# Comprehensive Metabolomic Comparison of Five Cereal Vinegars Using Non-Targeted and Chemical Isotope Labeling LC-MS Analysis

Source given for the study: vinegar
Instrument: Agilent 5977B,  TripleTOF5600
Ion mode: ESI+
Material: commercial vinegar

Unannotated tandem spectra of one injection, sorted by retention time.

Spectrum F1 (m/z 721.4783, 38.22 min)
> 721.4723:100
> 653.4413:49
> 69.0488:20
> 533.3469:18
> 119.0858:11

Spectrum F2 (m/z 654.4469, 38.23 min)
> 119.0858:100
> 120.0856:27
> 91.0535:9
> 120.0962:6
> 103.0560:6
> 229.1234:3

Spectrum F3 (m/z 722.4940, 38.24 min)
> 722.4841:100
> 705.4654:54
> 654.4599:36
> 488.6563:20
> 119.0843:20
> 534.4019:16
> 69.0485:6
> 80.9470:4

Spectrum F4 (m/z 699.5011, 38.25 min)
> 699.5023:100
> 654.4374:90
> 119.0864:32
> 520.3864:9
> 653.4252:7
> 120.0913:6
> 520.3354:2
> 519.3723:2
> 386.3054:2
> 385.2806:2

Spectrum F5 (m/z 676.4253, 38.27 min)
> 676.4338:100
> 676.4067:63
> 676.5595:11
> 676.6191:7
> 676.5472:2
> 675.4182:2

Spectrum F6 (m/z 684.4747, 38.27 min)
> 429.0848:100
> 341.0181:59
> 355.0653:38
> 281.0463:27
> 221.0860:24
> 207.0288:23
> 400.9878:23
> 267.0078:14
> 147.0685:12
> 266.9936:11

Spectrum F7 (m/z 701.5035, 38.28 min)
> 119.0798:100
> 496.4372:45
> 655.4362:26
> 120.0945:11

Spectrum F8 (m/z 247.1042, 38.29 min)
> 124.0875:100
> 148.0840:24
> 66.0360:10
> 229.1222:9
> 83.0607:5
> 107.0641:4
> 77.0419:4

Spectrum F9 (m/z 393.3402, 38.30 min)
> 322.2526:100
> 251.1664:30
> 250.1613:9
> 151.0292:3
> 149.0226:2
> 250.1470:2
> 236.1353:2
> 236.1418:2

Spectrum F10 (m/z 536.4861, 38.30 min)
> 281.0485:100
> 326.9610:23
> 147.0652:21
> 503.1146:15
> 415.0384:12
> 519.1417:10
> 265.0286:9
> 248.9911:9
> 221.0753:8
> 503.0872:6

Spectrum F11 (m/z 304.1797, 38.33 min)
> 212.2381:100
> 91.0565:68
> 58.0682:16
> 113.0562:9
> 69.0370:7

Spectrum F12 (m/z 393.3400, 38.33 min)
> 322.2541:100
> 250.1554:19
> 251.1701:19
> 236.1418:12
> 393.3364:8
